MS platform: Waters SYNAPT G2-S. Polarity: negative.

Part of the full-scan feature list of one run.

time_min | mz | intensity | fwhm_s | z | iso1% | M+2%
0.42 | 145.060 | 1.6e2 | 29 | - | - | -
0.42 | 219.106 | 1.5e2 | 35 | - | - | -
0.42 | 323.153 | 1.5e2 | 32 | - | - | -
0.42 | 461.137 | 1.0e2 | 23 | - | - | -
0.42 | 382.167 | 1.0e2 | 12 | - | - | -
0.47 | 146.994 | 2.5e2 | 23 | - | - | -
0.47 | 173.038 | 1.5e2 | 32 | - | - | -
0.47 | 243.954 | 1.4e2 | 70 | - | - | -
0.47 | 303.033 | 1.2e2 | 23 | - | - | -
0.47 | 229.092 | 1.2e2 | 26 | - | - | -
0.47 | 251.131 | 1.1e2 | 32 | - | - | -
0.55 | 255.066 | 2.7e2 | 23 | - | - | -
0.55 | 241.048 | 2.6e2 | 32 | - | - | -
0.55 | 431.180 | 1.8e2 | 35 | - | - | -
0.55 | 275.067 | 1.4e2 | 20 | - | - | -
0.60 | 380.089 | 1.3e2 | 35 | - | - | -
0.60 | 270.990 | 1.2e2 | 40 | - | - | -
0.65 | 164.903 | 2.8e2 | 29 | - | - | -
0.65 | 313.166 | 2.5e2 | 20 | - | - | -
0.65 | 243.181 | 1.8e2 | 34 | - | - | -
0.65 | 239.096 | 1.2e2 | 17 | - | - | -
0.65 | 187.140 | 1.2e2 | 35 | - | - | -
0.65 | 283.190 | 1.1e2 | 35 | - | - | -
0.65 | 296.040 | 9.6e1 | 20 | - | - | -
0.70 | 179.079 | 2.2e2 | 40 | - | - | -
0.70 | 212.915 | 2.0e2 | 139 | - | - | -
0.70 | 130.994 | 1.9e2 | 15 | - | - | -
0.70 | 301.162 | 1.6e2 | 29 | - | - | -
0.70 | 806.347 | 1.4e2 | 46 | - | - | -
0.70 | 209.088 | 1.2e2 | 26 | - | - | -
0.70 | 951.597 | 1.1e2 | 32 | - | - | -
0.70 | 267.196 | 1.1e2 | 32 | - | - | -
0.75 | 281.140 | 1.6e2 | 35 | - | - | -
0.75 | 202.036 | 1.4e2 | 37 | - | - | -
0.75 | 411.147 | 1.3e2 | 26 | - | - | -
0.75 | 86.998 | 1.2e2 | 23 | - | - | -
0.81 | 593.127 | 2.5e2 | 78 | - | - | -
0.81 | 398.101 | 1.9e2 | 26 | - | - | -
0.81 | 113.937 | 1.6e2 | 18 | - | - | -
0.81 | 228.802 | 1.3e2 | 58 | - | - | -
0.81 | 377.151 | 1.3e2 | 29 | - | - | -
0.81 | 469.256 | 1.1e2 | 18 | - | - | -
0.86 | 181.017 | 1.6e2 | 32 | - | - | -
0.86 | 209.097 | 1.6e2 | 21 | - | - | -
0.86 | 313.234 | 1.5e2 | 108 | - | - | -
0.86 | 279.125 | 1.4e2 | 43 | - | - | -
0.86 | 215.096 | 1.2e2 | 23 | - | - | -
0.86 | 194.016 | 1.1e2 | 38 | - | - | -
0.86 | 290.062 | 1.0e2 | 17 | - | - | -
0.91 | 941.569 | 2.4e2 | 64 | - | - | -
0.91 | 367.145 | 1.4e2 | 29 | - | - | -
0.91 | 172.994 | 1.2e2 | 23 | - | - | -
0.91 | 378.908 | 8.8e1 | 46 | - | - | -
0.96 | 724.458 | 2.0e2 | 38 | - | - | -
0.96 | 197.026 | 1.9e2 | 20 | - | - | -
0.96 | 295.173 | 1.8e2 | 75 | - | - | -
0.96 | 196.991 | 1.5e2 | 20 | - | - | -
0.96 | 214.055 | 1.5e2 | 29 | - | - | -
0.96 | 299.149 | 1.4e2 | 38 | - | - | -
0.96 | 146.948 | 1.1e2 | 40 | - | - | -
0.96 | 267.196 | 1.1e2 | 32 | - | - | -
0.96 | 311.219 | 1.0e2 | 43 | - | - | -
0.96 | 184.034 | 1.0e2 | 29 | - | - | -
1.04 | 245.087 | 1.9e2 | 58 | - | - | -
1.04 | 310.927 | 1.6e2 | 35 | - | - | -
1.04 | 397.141 | 1.4e2 | 49 | - | - | -
1.04 | 441.182 | 1.1e2 | 34 | - | - | -
1.09 | 338.202 | 1.9e2 | 26 | - | - | -
1.09 | 136.994 | 1.8e2 | 73 | - | - | -
1.09 | 395.162 | 1.7e2 | 38 | - | - | -
1.09 | 343.204 | 1.7e2 | 23 | - | - | -
1.09 | 475.148 | 1.6e2 | 70 | - | - | -
1.09 | 171.074 | 1.4e2 | 38 | - | - | -
1.09 | 792.434 | 1.3e2 | 23 | - | - | -
1.09 | 443.281 | 1.2e2 | 29 | - | - | -
1.14 | 286.144 | 1.5e2 | 29 | - | - | -
1.14 | 806.347 | 1.4e2 | 46 | - | - | -
1.14 | 209.054 | 1.4e2 | 23 | - | - | -
1.14 | 379.204 | 1.3e2 | 61 | - | - | -
1.14 | 336.222 | 1.2e2 | 20 | - | - | -
1.19 | 244.971 | 2.0e2 | 18 | - | - | -
1.19 | 196.908 | 1.5e2 | 29 | - | - | -
1.19 | 215.132 | 1.4e2 | 29 | - | - | -
1.19 | 287.147 | 1.4e2 | 35 | - | - | -
1.19 | 152.988 | 1.3e2 | 24 | - | - | -
1.24 | 183.011 | 2.0e2 | 23 | - | - | -
1.24 | 331.117 | 1.6e2 | 41 | - | - | -
1.24 | 197.030 | 1.3e2 | 41 | - | - | -
1.24 | 323.115 | 1.2e2 | 23 | - | - | -
1.24 | 223.138 | 1.0e2 | 32 | - | - | -
1.29 | 485.259 | 1.6e2 | 35 | - | - | -
1.29 | 154.023 | 1.5e2 | 38 | - | - | -
1.29 | 192.037 | 1.4e2 | 37 | - | - | -
1.29 | 166.024 | 1.3e2 | 18 | - | - | -
1.34 | 383.139 | 1.4e2 | 18 | - | - | -
1.34 | 171.110 | 1.4e2 | 52 | - | - | -
1.39 | 377.261 | 2.4e2 | 130 | - | - | -
1.39 | 238.073 | 1.9e2 | 49 | - | - | -
1.39 | 310.924 | 1.5e2 | 29 | - | - | -
1.39 | 185.088 | 1.4e2 | 49 | - | - | -
1.39 | 297.166 | 1.3e2 | 32 | - | - | -
1.39 | 211.138 | 1.2e2 | 32 | - | - | -
1.39 | 325.160 | 1.1e2 | 35 | - | - | -
1.39 | 278.138 | 9.2e1 | 26 | - | - | -
1.44 | 577.129 | 2.6e2 | 139 | - | - | -
1.44 | 1017.567 | 1.4e2 | 43 | - | - | -
1.44 | 186.120 | 1.3e2 | 61 | - | - | -
1.44 | 432.177 | 1.2e2 | 20 | - | - | -
1.44 | 179.890 | 1.1e2 | 14 | - | - | -
1.52 | 280.965 | 1.6e2 | 20 | - | - | -
1.52 | 251.022 | 1.2e2 | 20 | - | - | -
1.52 | 287.220 | 1.2e2 | 35 | - | - | -
1.57 | 181.016 | 2.6e2 | 66 | - | - | -
1.57 | 666.018 | 2.3e2 | 49 | - | - | -
1.57 | 285.206 | 1.8e2 | 40 | - | - | -
1.57 | 129.028 | 1.7e2 | 50 | - | - | -
1.57 | 298.953 | 1.7e2 | 127 | - | - | -
1.57 | 210.046 | 1.5e2 | 14 | - | - | -
1.57 | 261.039 | 1.5e2 | 81 | - | - | -
1.57 | 499.339 | 1.3e2 | 29 | - | - | -
1.57 | 325.136 | 1.1e2 | 46 | - | - | -
1.62 | 154.071 | 1.7e2 | 12 | - | - | -
1.62 | 279.232 | 1.7e2 | 73 | - | - | -
1.62 | 275.166 | 1.3e2 | 21 | - | - | -
1.72 | 337.163 | 2.1e2 | 116 | - | - | -
1.72 | 463.287 | 1.8e2 | 38 | - | - | -
1.72 | 93.046 | 1.7e2 | 38 | - | - | -
1.72 | 167.044 | 1.5e2 | 29 | - | - | -
1.72 | 244.989 | 1.4e2 | 43 | - | - | -
1.72 | 579.205 | 1.4e2 | 20 | - | - | -
1.72 | 310.144 | 1.3e2 | 75 | - | - | -
1.72 | 176.968 | 1.2e2 | 18 | - | - | -
1.72 | 308.152 | 1.2e2 | 29 | - | - | -
1.77 | 385.152 | 1.7e2 | 46 | - | - | -
1.77 | 235.928 | 1.6e2 | 101 | - | - | -
1.77 | 208.031 | 1.6e2 | 24 | - | - | -
1.77 | 239.096 | 1.6e2 | 104 | - | - | -
1.77 | 544.284 | 1.5e2 | 38 | - | - | -
1.77 | 685.137 | 1.5e2 | 32 | - | - | -
1.77 | 101.991 | 1.2e2 | 29 | - | - | -
1.77 | 329.189 | 1.2e2 | 18 | - | - | -
1.82 | 244.971 | 2.0e2 | 61 | - | - | -
1.82 | 194.912 | 1.9e2 | 87 | - | - | -
1.82 | 437.179 | 1.9e2 | 78 | - | - | -
1.82 | 197.066 | 1.6e2 | 40 | - | - | -
1.82 | 299.144 | 1.4e2 | 18 | - | - | -
1.82 | 197.088 | 1.2e2 | 32 | - | - | -
1.82 | 215.098 | 1.2e2 | 21 | - | - | -
1.82 | 378.146 | 1.0e2 | 26 | - | - | -
1.87 | 398.098 | 2.2e2 | 34 | - | - | -
1.87 | 788.910 | 1.7e2 | 67 | - | - | -
1.87 | 207.073 | 1.7e2 | 70 | - | - | -
1.87 | 585.327 | 1.6e2 | 58 | - | - | -
1.92 | 397.145 | 1.9e2 | 96 | - | - | -
1.92 | 151.050 | 1.5e2 | 29 | - | - | -
2.00 | 967.590 | 2.1e2 | 38 | - | - | -
2.00 | 85.016 | 1.8e2 | 44 | - | - | -
2.00 | 295.183 | 1.8e2 | 78 | - | - | -
2.00 | 196.908 | 1.7e2 | 58 | - | - | -
2.00 | 377.151 | 1.3e2 | 23 | - | - | -
2.00 | 142.990 | 1.3e2 | 38 | - | - | -
2.05 | 354.140 | 2.0e2 | 87 | - | - | -
2.05 | 217.117 | 1.9e2 | 29 | - | - | -
2.05 | 323.215 | 1.2e2 | 52 | - | - | -
2.10 | 219.107 | 2.1e2 | 75 | - | - | -
2.10 | 182.017 | 1.2e2 | 23 | - | - | -
2.10 | 501.104 | 1.1e2 | 26 | - | - | -
2.15 | 431.177 | 2.5e2 | 93 | - | - | -
2.15 | 269.043 | 1.4e2 | 29 | - | - | -
2.15 | 185.088 | 1.3e2 | 18 | - | - | -
2.15 | 145.097 | 1.1e2 | 23 | - | - | -
2.20 | 297.953 | 1.7e2 | 23 | - | - | -
2.20 | 192.037 | 1.6e2 | 32 | - | - | -
2.20 | 385.178 | 1.5e2 | 32 | - | - | -
2.20 | 367.206 | 1.4e2 | 67 | - | - | -
2.20 | 125.108 | 1.1e2 | 15 | - | - | -
2.25 | 477.303 | 2.4e2 | 44 | - | - | -
2.25 | 515.301 | 2.3e2 | 133 | - | - | -
2.25 | 100.938 | 2.2e2 | 116 | - | - | -
2.25 | 138.113 | 1.6e2 | 32 | - | - | -
2.25 | 278.142 | 1.4e2 | 15 | - | - | -
2.25 | 215.132 | 1.3e2 | 29 | - | - | -
2.30 | 297.018 | 2.2e2 | 110 | - | - | -
2.30 | 244.006 | 1.9e2 | 151 | - | - | -
2.30 | 398.217 | 1.8e2 | 52 | - | - | -
2.30 | 237.082 | 1.6e2 | 29 | - | - | -
2.30 | 97.942 | 1.2e2 | 46 | - | - | -
2.35 | 290.139 | 2.1e2 | 102 | - | - | -
2.35 | 135.055 | 1.7e2 | 29 | - | - | -
2.35 | 222.045 | 1.6e2 | 69 | - | - | -
2.35 | 190.894 | 1.1e2 | 37 | - | - | -
2.35 | 316.733 | 1.0e2 | 37 | - | - | -
2.40 | 323.182 | 2.4e2 | 113 | - | - | -
2.40 | 169.095 | 2.0e2 | 87 | - | - | -
2.40 | 190.019 | 2.0e2 | 119 | - | - | -
2.40 | 152.044 | 1.8e2 | 148 | - | - | -
2.40 | 199.103 | 1.7e2 | 46 | - | - | -
2.40 | 301.161 | 1.7e2 | 32 | - | - | -
2.40 | 202.036 | 1.6e2 | 70 | - | - | -
2.40 | 354.193 | 1.4e2 | 23 | - | - | -
